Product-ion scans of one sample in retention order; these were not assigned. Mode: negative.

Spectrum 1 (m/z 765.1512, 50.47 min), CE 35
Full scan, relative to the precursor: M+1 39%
481.139 <27> 517.720 <43> 519.216 <37> 552.764 <21> 561.198 <29> 562.958 <39>
613.701 <23> 677.174 <100> 690.987 <23> 750.214 <26>

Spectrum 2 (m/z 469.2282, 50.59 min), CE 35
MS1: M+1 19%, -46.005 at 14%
121.967 <60> 182.890 <81> 199.077 <53> 205.033 <58> 209.022 <65> 325.159 <100>
334.021 <80> 347.315 <53> 405.111 <59> 448.166 <55>

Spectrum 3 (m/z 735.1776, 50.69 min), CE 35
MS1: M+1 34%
518.090 <34> 562.077 <54> 562.960 <71> 563.844 <53> 614.208 <44> 614.750 <100>
615.801 <40> 674.493 <35> 677.029 <50> 690.980 <57>

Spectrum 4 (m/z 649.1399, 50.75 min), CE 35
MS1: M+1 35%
479.857 <35> 482.431 <39> 483.077 <37> 516.980 <52> 517.721 <100> 560.324 <39>
561.635 <39> 562.077 <50> 562.959 <81> 563.842 <47>

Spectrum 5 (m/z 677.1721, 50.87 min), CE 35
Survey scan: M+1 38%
517.720 <3> 599.250 <4> 600.254 <56> 601.257 <6> 633.182 <15> 643.235 <4>
644.243 <100> 645.246 <11>

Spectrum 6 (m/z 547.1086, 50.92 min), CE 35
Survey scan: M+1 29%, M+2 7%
241.108 <39> 392.466 <27> 479.850 <31> 487.171 <31> 516.977 <72> 517.348 <37>
517.472 <25> 517.720 <100> 518.835 <31> 519.214 <57>

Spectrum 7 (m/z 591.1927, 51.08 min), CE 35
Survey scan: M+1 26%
153.900 <17> 412.059 <23> 450.506 <36> 482.112 <19> 516.819 <15> 517.592 <17>
517.724 <100> 560.332 <38> 562.960 <60> 563.841 <56>

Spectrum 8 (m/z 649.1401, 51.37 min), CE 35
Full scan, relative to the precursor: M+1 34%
518.466 <4> 519.216 <6> 560.325 <4> 562.961 <8> 563.837 <4> 605.152 <100>
606.156 <31> 610.577 <4> 614.216 <3> 631.242 <7>

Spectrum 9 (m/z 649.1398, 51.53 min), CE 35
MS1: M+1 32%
473.278 <33> 516.979 <66> 518.476 <30> 519.214 <74> 560.331 <40> 561.203 <31>
562.077 <77> 563.839 <51> 610.575 <29> 612.650 <100>

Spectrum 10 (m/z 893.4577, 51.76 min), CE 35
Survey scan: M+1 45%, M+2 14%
516.979 <100> 517.723 <98> 562.080 <58> 562.961 <97> 563.840 <63> 610.571 <59>
612.653 <54> 614.750 <88> 690.988 <85> 750.218 <97>

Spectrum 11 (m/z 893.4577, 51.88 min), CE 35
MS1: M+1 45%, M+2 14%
481.139 <58> 560.329 <55> 561.202 <72> 562.078 <100> 562.960 <99> 563.844 <61>
610.574 <69> 677.028 <90> 690.957 <91> 750.221 <50>

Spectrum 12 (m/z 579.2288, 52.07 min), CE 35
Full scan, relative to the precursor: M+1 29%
479.847 <38> 481.142 <63> 483.731 <66> 517.725 <99> 518.841 <43> 519.216 <75>
560.330 <40> 562.079 <79> 562.961 <100> 563.842 <84>

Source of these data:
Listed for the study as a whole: Petroselinum crispum, blank sample
Instrument: LTQ-FT (Thermo Fisher Scientific)
Sample: treatment: cultivation shelf grown; cultivar: Paramount; organism: Petroselinum crispum
Project: LC-MS analysis of parsley
